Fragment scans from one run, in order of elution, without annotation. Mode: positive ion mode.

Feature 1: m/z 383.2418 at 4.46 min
105.0704	0.220
107.0856	0.399
109.0650	0.265
109.1013	0.988
111.0803	0.308
119.0856	0.245
121.1014	0.277
123.0804	0.397
125.0961	0.488
131.0854	0.214
133.1011	0.219
135.0802	0.229
135.1169	0.232
137.0962	0.672
139.0754	0.180
145.1011	0.296
151.1116	0.274
153.0906	0.213
155.1063	0.243
163.1115	0.616
165.0908	0.407
171.1169	0.194
173.0956	0.195
173.1174	0.289
175.1119	0.234
179.1065	0.398
189.1267	0.260
191.1062	0.274
193.1223	0.403
195.1007	0.187
207.1373	0.765
245.1892	0.476
273.1846	0.286
291.1953	1.000
365.2319	0.265
383.2406	0.259

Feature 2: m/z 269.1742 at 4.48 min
105.0702	0.215
107.0857	0.847
109.0649	0.158
109.1013	0.523
111.0442	0.131
111.0806	0.305
117.0699	0.183
119.0856	0.212
121.0649	0.130
121.1012	1.000
123.1168	0.300
125.0959	0.180
127.1117	0.284
131.0853	0.352
133.1010	0.492
135.0803	0.191
135.1168	0.657
139.0756	0.158
147.1171	0.191
149.0957	0.256
149.1324	0.968
151.1115	0.193
153.0908	0.134
159.1167	0.892
161.1322	0.212
163.1115	0.134
165.1271	0.142
177.1273	0.379
195.1372	0.186
205.1952	0.359
215.1799	0.295
233.1533	0.139
233.1896	0.342
251.1642	0.193
251.2007	0.160
269.1737	0.653

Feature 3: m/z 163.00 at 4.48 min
105.0338	0.543
116.9663	0.268
139.9821	1.000

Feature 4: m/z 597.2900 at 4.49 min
125.0961	0.061
183.0627	0.074
189.1119	0.043
197.0784	0.159
211.0939	0.250
213.1120	0.070
227.1272	0.126
249.1091	0.033
353.2299	0.037
409.1816	0.499
409.2542	0.027
423.1975	0.341
437.2132	0.217
439.2288	0.054
479.2593	0.026
561.3336	0.024
579.3527	0.103
597.2861	1.000

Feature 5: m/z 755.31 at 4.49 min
117.0699	0.044
129.0699	0.039
131.0856	0.058
143.0853	0.035
167.0853	0.043
169.1009	0.050
195.1164	0.222
211.1475	0.032
235.1480	0.070
253.1582	0.382
313.1789	0.166
335.1600	0.079
373.2004	0.035
395.1826	0.209
455.2037	0.262
515.2245	0.478
575.2458	0.739
635.2661	1.000
695.2875	0.871

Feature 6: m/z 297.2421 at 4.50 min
107.0857	0.625
109.1014	0.933
111.0807	0.337
113.0962	0.117
119.0856	0.219
121.0647	0.111
121.1013	1.000
123.0807	0.122
123.1169	0.321
125.0962	0.204
127.1117	0.721
131.0856	0.178
133.1013	0.232
135.1167	0.859
137.1324	0.214
139.0753	0.116
145.1011	0.218
147.1165	0.179
149.0960	0.131
149.1323	0.740
151.1116	0.144
151.1480	0.279
153.1268	0.113
157.0853	0.162
159.1165	0.210
161.1323	0.229
163.1118	0.297
163.1477	0.206
167.1427	0.169
173.1323	0.174
177.1275	0.147
177.1633	0.119
233.2258	0.478
243.2104	0.418
261.2210	0.546
279.2312	0.467

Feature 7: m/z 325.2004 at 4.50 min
105.0702	0.107
107.0493	0.100
107.0856	0.199
109.0650	0.109
109.1014	0.313
111.0806	0.163
119.0857	0.205
121.1011	0.206
123.0802	0.218
123.1168	0.098
125.0962	0.265
131.0854	0.091
133.1012	0.119
135.0803	0.110
135.1168	0.159
137.0957	0.250
145.1009	0.141
147.0803	0.093
149.0960	0.171
151.0753	0.474
151.1117	0.109
153.0910	0.114
155.1066	0.293
159.1168	0.095
163.1115	0.305
165.0904	0.156
179.1064	0.490
191.1064	0.185
193.1221	1.000
205.1226	0.099
209.1167	0.154
223.1325	0.109
261.1844	0.212
289.1790	0.405
307.1894	0.181
325.1976	0.251

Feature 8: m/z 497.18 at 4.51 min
109.1013	0.008
123.0808	0.010
125.0962	0.010
129.0522	0.011
157.0834	0.011
233.0781	0.216
277.0676	0.029
375.1399	0.010
381.0938	0.170
497.1776	1.000

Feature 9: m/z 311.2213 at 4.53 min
105.0702	0.187
107.0858	0.470
109.0650	0.175
109.1013	0.628
111.0444	0.194
111.0806	0.282
119.0856	0.418
121.1013	0.443
123.0805	0.367
125.0961	0.374
127.1117	0.529
133.1012	0.426
135.0801	0.175
135.1167	0.303
137.0961	0.393
139.0751	0.530
139.1115	0.252
141.0907	0.174
145.1009	0.245
147.1165	0.190
149.0961	0.317
149.1326	0.210
151.1116	0.398
155.1064	0.690
159.1164	0.222
163.1116	0.315
165.1274	0.276
177.1269	0.248
181.1220	0.518
209.1167	0.238
223.1325	0.217
229.1948	0.194
247.2053	0.301
265.2155	0.225
275.2001	0.729
293.2104	1.000

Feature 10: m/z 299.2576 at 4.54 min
105.0701	0.145
107.0495	0.190
107.0858	0.431
109.1014	0.471
111.0806	0.126
111.1170	0.465
119.0856	0.270
121.1013	0.274
123.0809	0.145
123.1169	0.307
125.0961	1.000
125.1324	0.131
133.1010	0.359
135.1167	0.267
137.0962	0.160
137.1323	0.136
139.1119	0.115
141.1270	0.144
147.1167	0.338
149.1322	0.254
151.1117	0.147
155.1063	0.117
161.1324	0.258
163.1479	0.230
165.1274	0.143
167.1431	0.094
171.1021	0.122
175.1480	0.241
179.1431	0.166
189.1118	0.377
189.1635	0.200
193.1590	0.093
207.1741	0.123
235.1691	0.208
245.2259	0.388
263.2364	0.265

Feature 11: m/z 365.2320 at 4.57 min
105.0339	0.067
105.0701	0.154
107.0858	0.242
109.0650	0.139
109.1013	0.225
111.0807	0.130
119.0856	0.135
121.1015	0.152
123.0802	0.228
125.0964	0.219
127.1115	0.119
131.0854	0.127
133.1012	0.179
135.0804	0.117
137.0962	0.068
139.0751	0.119
139.1117	0.115
145.1011	0.114
147.1167	0.134
149.0596	0.226
149.0958	0.132
150.0630	0.108
151.1114	0.299
163.1113	0.127
175.1117	0.187
179.1068	0.237
180.9891	0.124
193.1216	0.256
207.1376	0.150
245.1890	0.142
249.1471	0.238
273.1839	0.134
291.1944	0.104
329.2102	0.128
347.2214	0.254
365.2296	1.000

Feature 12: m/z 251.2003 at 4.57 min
105.0702	0.275
107.0859	0.755
109.0650	0.278
109.1012	0.566
111.0803	0.179
119.0857	0.329
120.9950	0.110
121.0648	0.267
121.1011	1.000
123.0803	0.243
123.1166	0.435
127.1118	0.177
131.0854	0.342
133.1010	0.420
135.0804	0.476
135.1167	0.734
137.0959	0.299
145.1008	0.380
147.1166	0.403
149.0962	0.422
149.1321	0.426
151.1117	0.217
159.1163	0.209
165.1272	0.703
173.1330	0.180
177.1271	0.118
187.1481	0.212
191.1422	0.217
191.1792	0.238
205.1581	0.215
205.1950	0.122
215.1795	0.473
233.1176	0.405
233.1532	0.456
233.1889	0.424
251.2005	0.644

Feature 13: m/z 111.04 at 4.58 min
111.0440	0.464
111.0806	1.000
111.0918	0.164

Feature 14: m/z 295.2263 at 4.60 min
105.0701	0.218
107.0857	0.408
109.1014	0.469
111.0807	0.204
119.0856	0.495
121.1012	0.509
123.0804	0.155
123.1169	0.182
125.0960	0.313
131.0853	0.148
133.1010	0.473
135.0806	0.139
135.1167	0.407
137.0959	0.384
139.1113	0.175
145.1010	0.197
147.1165	0.352
149.1322	0.300
151.1115	0.607
161.0957	0.161
161.1321	0.243
163.1113	0.325
165.1273	0.255
171.1164	0.156
175.1112	0.184
175.1478	0.230
179.1066	0.188
179.1427	0.191
193.1222	0.219
221.1168	0.263
231.2101	0.227
241.1939	0.205
249.2205	0.209
259.2049	0.331
277.2155	1.000
295.2259	0.207

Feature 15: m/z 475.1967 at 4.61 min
105.0337	0.248
117.0911	0.056
149.0232	0.148
149.0595	1.000
163.0750	0.315
193.0854	0.073
240.2313	0.140
355.1625	0.055
415.1844	0.108
429.3344	0.064

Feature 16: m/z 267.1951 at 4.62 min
105.0701	0.082
107.0858	0.431
109.0649	0.074
109.1015	0.132
111.0803	0.033
113.0596	0.033
113.0963	0.035
119.0854	0.075
121.1014	0.116
123.0806	0.098
123.1167	0.073
125.0961	1.000
133.1010	0.078
135.1166	0.057
137.0960	0.083
141.0908	0.438
145.1013	0.055
147.1165	0.079
149.0957	0.068
151.0391	0.071
151.1115	0.090
153.0908	0.144
161.0962	0.035
161.1320	0.072
165.1272	0.066
167.1068	0.032
169.1219	0.146
181.1228	0.056
209.1176	0.121
211.0564	0.055
221.1529	0.059
221.1893	0.085
231.1377	0.059
249.1485	0.081
249.1840	0.172
267.1973	0.050

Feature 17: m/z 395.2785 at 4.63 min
105.0703	0.218
107.0857	0.553
109.0649	0.300
109.1011	0.313
119.0857	0.214
121.1012	0.288
123.0808	0.354
125.0962	1.000
127.0754	0.251
127.1118	0.367
131.0856	0.143
133.0858	0.160
133.1009	0.268
135.0806	0.235
135.1166	0.241
137.0959	0.191
141.0906	0.176
145.1011	0.203
147.1167	0.260
149.0958	0.295
151.1115	0.155
153.0912	0.163
155.1063	0.306
159.1165	0.224
161.1324	0.173
163.1116	0.338
165.0910	0.275
165.1269	0.378
173.1325	0.286
189.1270	0.328
193.1588	0.155
207.1377	0.265
209.1168	0.380
221.1527	0.223
359.2582	0.198
377.2285	0.149

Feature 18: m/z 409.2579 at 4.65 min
105.0700	0.045
107.0860	0.165
109.0652	0.090
109.1013	0.120
111.0805	0.091
119.0855	0.088
121.0650	0.044
121.1011	0.123
123.0806	0.097
123.1174	0.042
125.0959	0.098
127.0750	0.036
127.1122	0.082
133.1012	0.046
135.0799	0.049
135.1166	0.047
145.1010	0.089
147.1167	0.086
149.0960	0.110
151.1116	0.046
153.0909	0.051
159.1160	0.041
161.0958	0.040
163.1116	0.113
165.0911	0.089
167.1064	0.047
179.1067	0.048
181.1222	0.165
205.1223	0.170
221.1166	0.042
221.1529	0.047
223.1325	0.117
257.0438	0.113
373.2354	0.087
391.2487	0.047
409.2596	1.000

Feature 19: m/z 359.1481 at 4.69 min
105.0338	0.603
121.0285	0.850
163.0751	0.817
179.0700	1.000

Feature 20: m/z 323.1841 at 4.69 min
107.0858	0.617
109.0648	0.370
109.1013	0.401
111.0805	0.322
119.0856	0.455
121.1011	0.460
125.0961	0.716
133.1011	0.397
135.0800	0.380
135.1169	0.362
137.0959	0.271
147.0798	0.342
147.1169	0.264
149.0959	0.260
151.1114	0.269
153.0909	0.960
153.1272	0.246
165.0904	0.298
167.1065	0.237
167.1424	0.412
179.0693	0.313
179.1064	0.275
193.1216	0.285
195.1006	0.239
207.1003	0.270
207.1371	0.466
219.1379	0.240
221.1170	0.633
259.1686	0.660
259.2050	0.239
277.1798	0.302
277.2154	0.597
287.1639	0.606
287.1995	0.290
305.2104	0.509
323.1819	1.000

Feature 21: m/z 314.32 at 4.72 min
121.1028	0.032
166.1310	0.032
268.2629	0.127
269.2663	1.000
278.2190	0.180
296.2295	0.243
314.3232	0.375

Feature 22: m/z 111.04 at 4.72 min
111.0444	0.301
111.0807	1.000

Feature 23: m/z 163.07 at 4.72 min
105.0338	1.000
116.9663	0.240
139.9820	0.938

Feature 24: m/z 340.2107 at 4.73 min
135.0804	0.031
139.0754	0.044
153.0911	0.071
165.0910	0.030
171.1012	0.042
179.0699	0.050
179.1061	0.042
195.1018	0.075
207.1013	0.062
219.1373	0.076
221.1169	0.480
259.1688	1.000
269.1515	0.045
277.1796	0.123
287.1637	0.684
305.1743	0.173
323.1853	0.042

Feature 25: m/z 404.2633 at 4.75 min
107.0857	0.121
109.1014	0.058
123.0808	0.069
125.0962	0.473
127.1115	0.048
135.0804	0.053
143.1067	0.071
153.0904	0.103
171.1012	0.223
189.1118	0.875
199.1326	0.064
201.1480	0.127
227.1274	0.265
245.1381	0.065
295.1896	0.068
363.1271	0.069
369.2262	1.000
387.2393	0.136

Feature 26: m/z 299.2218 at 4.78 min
105.0337	0.085
105.0700	0.039
107.0858	0.074
109.1013	0.123
119.0858	0.081
121.1012	0.067
125.0960	0.060
133.1010	0.078
135.1168	0.051
137.0958	0.100
147.1167	0.088
149.0958	0.034
149.1322	0.036
151.1116	0.285
155.1062	0.065
161.1321	0.039
163.0746	0.053
165.1273	0.078
207.1377	0.042
235.2061	0.040
245.1899	0.044
245.2261	0.045
253.1947	0.077
263.2001	0.805
281.2106	1.000

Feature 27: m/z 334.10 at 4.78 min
105.0337	0.928
106.0370	0.036
149.0595	1.000
150.0629	0.192
151.0650	0.123
179.0012	0.112
197.0118	0.229
215.0222	0.061
267.0534	0.163
285.0638	0.036
327.0529	0.045

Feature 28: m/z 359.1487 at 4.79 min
105.0338	0.717
121.0285	0.908
125.0965	0.033
163.0751	0.961
179.0700	1.000

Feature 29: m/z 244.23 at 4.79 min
109.1014	0.271
123.1170	0.049
183.1744	0.160
226.2162	0.338
227.2001	1.000
244.2266	0.185

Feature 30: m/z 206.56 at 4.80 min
105.0338	1.000
106.0370	0.038
179.0014	0.126
197.0119	0.534

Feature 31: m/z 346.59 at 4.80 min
105.0338	1.000
106.0371	0.089
149.0596	0.548
150.0630	0.058
220.9921	0.109
247.0077	0.268
248.0097	0.048
273.0235	0.167
274.0256	0.039
291.0341	0.167
292.0356	0.047

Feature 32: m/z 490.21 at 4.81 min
105.0338	0.859
149.0596	1.000
150.0627	0.040
197.0120	0.105
267.0539	0.126
273.0770	0.043
285.0648	0.034
327.0530	0.032
334.0955	0.671
345.0631	0.045
371.0797	0.276
389.0895	0.040
475.1056	0.777
476.1083	0.075

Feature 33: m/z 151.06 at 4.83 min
105.0338	0.742
106.0371	0.536
107.0396	1.000

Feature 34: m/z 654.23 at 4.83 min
337.1039	0.556
338.1074	0.995
339.1100	1.000
340.1124	0.517

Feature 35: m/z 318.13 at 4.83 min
105.0337	0.238
106.0370	0.200
107.0401	0.068
149.0595	0.735
150.0629	1.000
151.0649	0.720
152.0674	0.475

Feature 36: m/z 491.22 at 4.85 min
105.0337	0.827
149.0595	1.000
150.0628	0.042
179.0012	0.031
197.0117	0.110
215.0223	0.034
267.0533	0.119
273.0773	0.044
285.0637	0.033
327.0524	0.041
334.0952	0.568
345.0636	0.055
371.0792	0.300
372.0830	0.031
389.0899	0.044
475.1053	0.795
476.1088	0.109
491.2239	0.052

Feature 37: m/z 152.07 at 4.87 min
105.0338	0.059
106.0371	0.244
107.0390	0.093
108.0414	0.221
152.0675	1.000

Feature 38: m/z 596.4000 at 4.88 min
105.0337	0.194
125.0961	0.080
127.0751	0.037
149.0592	0.049
211.9762	1.000
225.9923	0.046
229.9866	0.846
252.0078	0.514
270.0182	0.050
282.0176	0.349
408.2056	0.059

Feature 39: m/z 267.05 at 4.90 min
105.0337	0.168
107.0856	0.036
109.1013	0.035
123.0803	0.046
133.1012	0.038
137.0958	0.031
149.0595	0.036
153.9918	0.045
164.9952	0.032
179.0011	0.224
197.0118	1.000
209.1167	0.075
214.9871	0.059
215.0222	0.367
221.1896	0.041
225.1842	0.082
226.9845	0.040
249.1472	0.037
249.1842	0.092
264.9996	0.041
267.0532	0.127

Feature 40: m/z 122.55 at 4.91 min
100.0245	0.251
105.0340	1.000
116.9662	0.158

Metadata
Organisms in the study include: Homo sapiens, Felis catus
Mass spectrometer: qExactive
Preparation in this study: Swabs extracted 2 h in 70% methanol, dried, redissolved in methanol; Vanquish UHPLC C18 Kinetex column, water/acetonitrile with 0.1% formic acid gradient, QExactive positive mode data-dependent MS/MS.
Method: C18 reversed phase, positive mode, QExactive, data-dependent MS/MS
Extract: 70% methanol swab extract
Title: Fermentation Festival Samples GNPS
Accession: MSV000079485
